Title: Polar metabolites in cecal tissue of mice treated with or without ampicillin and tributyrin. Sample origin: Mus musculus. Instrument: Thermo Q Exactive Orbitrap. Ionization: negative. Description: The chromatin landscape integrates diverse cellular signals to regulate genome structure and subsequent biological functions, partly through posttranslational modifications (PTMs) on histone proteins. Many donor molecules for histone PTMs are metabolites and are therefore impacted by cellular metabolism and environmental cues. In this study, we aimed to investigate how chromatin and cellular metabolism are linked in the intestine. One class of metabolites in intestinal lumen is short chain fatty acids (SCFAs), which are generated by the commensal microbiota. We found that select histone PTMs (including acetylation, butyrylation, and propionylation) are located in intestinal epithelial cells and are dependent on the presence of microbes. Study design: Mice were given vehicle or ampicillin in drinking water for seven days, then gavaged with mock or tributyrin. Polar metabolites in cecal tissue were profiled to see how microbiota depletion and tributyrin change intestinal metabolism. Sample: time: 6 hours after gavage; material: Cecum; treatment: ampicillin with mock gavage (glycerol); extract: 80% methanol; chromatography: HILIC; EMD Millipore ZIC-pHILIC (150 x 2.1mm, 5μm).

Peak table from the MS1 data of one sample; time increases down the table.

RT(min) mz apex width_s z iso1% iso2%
2.18 698.483 1.7e5 7 - - -
2.18 443.302 1.5e5 7 - - -
2.18 475.327 1.4e5 10 - - -
2.18 655.552 1.2e5 7 - - -
2.18 497.312 1.2e5 10 - - -
2.18 463.035 1.1e5 7 - - -
2.21 277.217 2.8e5 14 - - -
2.21 283.049 2.4e5 9 - - -
2.21 413.197 2.0e5 14 - - -
2.21 327.253 1.9e5 7 - - -
2.21 418.317 1.9e5 16 - - -
2.21 171.103 1.8e5 9 - - -
2.21 373.296 1.8e5 7 - - -
2.21 393.241 1.6e5 7 - - -
2.21 267.106 1.5e5 9 - - -
2.21 297.047 1.4e5 16 - - -
2.21 239.129 1.2e5 12 - - -
2.21 389.255 1.2e5 5 - - -
2.21 71.014 1.1e5 50 - - -
2.21 277.144 1.1e5 9 - - -
2.21 431.184 1.0e5 14 - - -
2.21 241.090 9.8e4 7 - - -
2.21 295.086 9.7e4 7 - - -
2.21 91.040 9.4e4 14 - - -
2.21 283.111 8.8e4 5 - - -
2.21 219.175 7.1e4 9 - - -
2.21 780.554 3.0e5 16 - - -
2.21 508.304 2.9e5 9 - - -
2.21 669.438 2.7e5 10 - - -
2.21 520.305 2.5e5 10 - - -
2.21 617.405 2.4e5 9 - - -
2.21 588.367 2.3e5 7 - - -
2.21 566.289 2.2e5 7 - - -
2.21 572.373 2.2e5 10 - - -
2.21 520.341 1.8e5 7 - - -
2.21 457.317 1.7e5 9 - - -
2.21 485.348 1.1e5 10 - - -
2.24 267.233 1.6e5 12 - - -
2.24 251.201 1.5e5 9 - - -
2.24 240.059 1.2e5 14 - - -
2.24 286.185 1.0e5 7 - - -
2.24 343.228 9.3e4 11 - - -
2.24 224.028 8.7e4 11 - - -
2.24 583.494 2.6e5 9 - - -
2.24 714.542 2.5e5 12 - - -
2.24 526.257 2.5e5 11 - - -
2.24 560.336 2.2e5 11 - - -
2.24 544.340 2.0e5 7 - - -
2.24 599.526 1.7e5 9 - - -
2.24 758.569 1.5e5 23 - - -
2.24 518.289 1.4e5 9 - - -
2.24 684.498 1.4e5 9 - - -
2.24 757.559 1.4e5 23 - - -
2.24 710.474 1.2e5 12 - - -
2.24 450.268 1.0e5 7 - - -
2.27 319.228 2.3e5 12 - - -
2.27 59.014 1.7e5 16 - - -
2.27 123.902 1.2e5 9 - - -
2.27 258.241 7.4e4 9 - - -
2.27 706.482 2.9e5 11 - - -
2.27 734.477 2.9e5 11 - - -
2.27 808.549 2.4e5 12 1 51 -
2.27 814.597 2.3e5 21 - - -
2.27 839.600 2.3e5 9 1 50 -
2.27 729.528 1.5e5 9 - - -
2.27 784.585 1.3e5 16 - - -
2.29 157.052 3.0e5 7 - - -
2.29 163.063 2.9e5 7 - - -
2.29 225.186 2.6e5 9 - - -
2.29 95.025 2.2e5 11 - - -
2.29 147.068 2.0e5 7 - - -
2.29 148.052 1.6e5 9 - - -
2.29 108.020 1.4e5 7 - - -
2.29 60.977 1.1e5 18 - - -
2.29 128.072 6.0e4 47 - - -
2.29 197.118 5.6e4 11 - - -
2.29 361.260 4.8e4 9 - - -
2.29 241.056 4.8e4 9 - - -
2.29 225.025 4.3e4 7 - - -
2.30 786.566 3.0e5 20 - - -
2.30 686.514 2.6e5 12 - - -
2.30 629.479 1.8e5 9 - - -
2.30 780.518 1.6e5 11 - - -
2.30 632.495 1.5e5 16 - - -
2.30 674.484 1.4e5 20 - - -
2.32 269.139 2.6e5 11 1 19 -
2.32 293.212 2.2e5 12 - - -
2.32 223.170 1.9e5 12 - - -
2.32 114.936 1.3e5 7 - - -
2.32 213.186 1.2e5 11 - - -
2.32 300.263 8.3e4 14 - - -
2.32 243.196 6.9e4 9 - - -
2.32 221.155 5.6e4 12 - - -
2.32 299.026 5.2e4 9 - - -
2.32 232.171 4.5e4 11 - - -
2.33 858.618 2.0e5 21 - - -
2.33 849.607 1.9e5 29 - - -
2.33 816.613 1.2e5 14 - - -
2.35 239.165 3.0e5 11 - - -
2.35 102.056 2.9e5 57 - - -
2.35 220.084 1.6e5 11 - - -
2.35 257.176 1.4e5 11 - - -
2.35 241.181 1.3e5 11 - - -
2.35 241.039 7.3e4 11 - - -
2.35 297.186 6.4e4 11 - - -
2.35 122.000 4.5e4 32 - - -
2.36 848.543 3.0e5 29 - - -
2.36 621.401 2.3e5 16 - - -
2.36 511.304 2.2e5 14 - - -
2.36 531.273 2.2e5 14 - - -
2.36 787.569 1.5e5 16 - - -
2.36 874.558 1.4e5 14 - - -
2.36 815.600 1.2e5 13 - - -
2.36 686.479 9.5e4 7 - - -
2.36 760.554 7.5e4 7 - - -
2.38 99.045 1.1e5 20 - - -
2.38 211.046 8.3e4 11 - - -
2.38 258.153 5.9e4 9 - - -
2.38 179.071 5.3e4 14 - - -
2.39 790.597 2.4e5 20 - - -
2.39 871.573 1.9e5 11 1 26 -
2.39 799.534 1.3e5 14 - - -
2.39 533.289 6.7e4 9 - - -
2.41 302.221 2.9e5 16 1 14 -
2.41 226.181 1.5e5 13 - - -
2.41 347.223 7.0e4 14 - - -
2.41 114.056 6.1e4 257 - - -
2.41 197.155 5.0e4 11 - - -
2.41 249.059 4.6e4 14 - - -
2.41 272.187 4.5e4 7 - - -
2.41 237.149 4.0e4 9 - - -
2.42 471.333 2.1e5 14 - - -
2.42 817.579 2.0e5 29 - - -
2.42 849.548 1.9e5 23 - - -
2.42 817.543 1.7e5 21 - - -
2.42 621.438 1.2e5 20 - - -
2.42 524.278 1.1e5 11 - - -
2.42 622.404 8.4e4 16 - - -
2.42 669.452 7.1e4 11 - - -
2.42 445.187 3.8e4 7 - - -
2.44 185.155 2.1e5 14 - - -
2.44 215.165 1.5e5 11 - - -
2.44 195.139 9.7e4 9 - - -
2.44 279.196 7.6e4 11 - - -
2.44 313.181 6.8e4 13 - - -
2.44 60.931 4.8e4 13 - - -
2.44 272.231 4.3e4 13 - - -
2.45 756.554 2.4e5 28 - - -
2.45 508.276 1.5e5 16 - - -
2.45 841.577 1.0e5 14 - - -
2.45 442.190 9.3e4 11 - - -
2.45 869.517 8.6e4 14 - - -
2.45 607.421 7.1e4 14 - - -
2.45 607.386 7.1e4 11 - - -
2.45 481.258 6.9e4 7 - - -
2.45 463.290 5.1e4 14 - - -
2.45 845.517 5.1e4 20 - - -
2.47 148.953 2.9e5 23 - - -
2.47 61.008 1.2e5 14 - - -
2.47 114.936 9.6e4 5 - - -
2.47 244.137 8.8e4 11 - - -
2.47 249.149 6.2e4 11 - - -
2.47 273.134 5.4e4 13 - - -
2.48 809.516 2.8e5 18 - - -
2.48 732.564 1.3e5 25 - - -
2.48 846.521 4.9e4 7 - - -
2.50 213.150 2.6e5 11 1 13 -
2.50 185.118 5.4e4 9 - - -
2.50 113.061 5.0e4 22 - - -
2.50 93.009 4.7e4 7 - - -
2.50 137.941 4.1e4 34 - - -
2.51 699.493 2.5e5 32 - - -
2.51 806.499 2.5e5 22 - - -
2.51 782.499 2.0e5 18 - - -
2.51 593.370 2.0e5 18 1 29 -
2.51 842.592 1.8e5 25 - - -
2.51 873.546 1.4e5 14 - - -
2.51 821.519 1.2e5 16 - - -
2.51 633.368 3.5e4 11 - - -
2.53 333.207 1.4e5 29 1 25 -
2.53 150.067 1.1e5 7 - - -
2.53 256.101 8.3e4 9 - - -
2.53 207.070 5.7e4 7 - - -
2.54 449.170 7.3e4 9 - - -
2.54 853.645 6.4e4 18 - - -
2.54 829.490 5.3e4 11 - - -
2.54 478.294 5.0e4 14 - - -
2.56 236.078 1.0e5 11 - - -
2.56 122.036 9.6e4 7 - - -
2.56 96.009 9.6e4 67 - - -
2.56 69.009 9.3e4 18 - - -
2.56 313.238 8.5e4 18 1 23 -
2.56 249.032 8.2e4 9 - - -
2.56 94.005 6.8e4 18 - - -
2.56 315.254 6.6e4 14 - - -
2.56 97.041 5.9e4 18 - - -
2.56 188.111 4.4e4 9 - - -
2.56 209.155 4.0e4 7 - - -
2.56 110.044 3.9e4 20 - - -
2.56 315.197 3.9e4 22 - - -
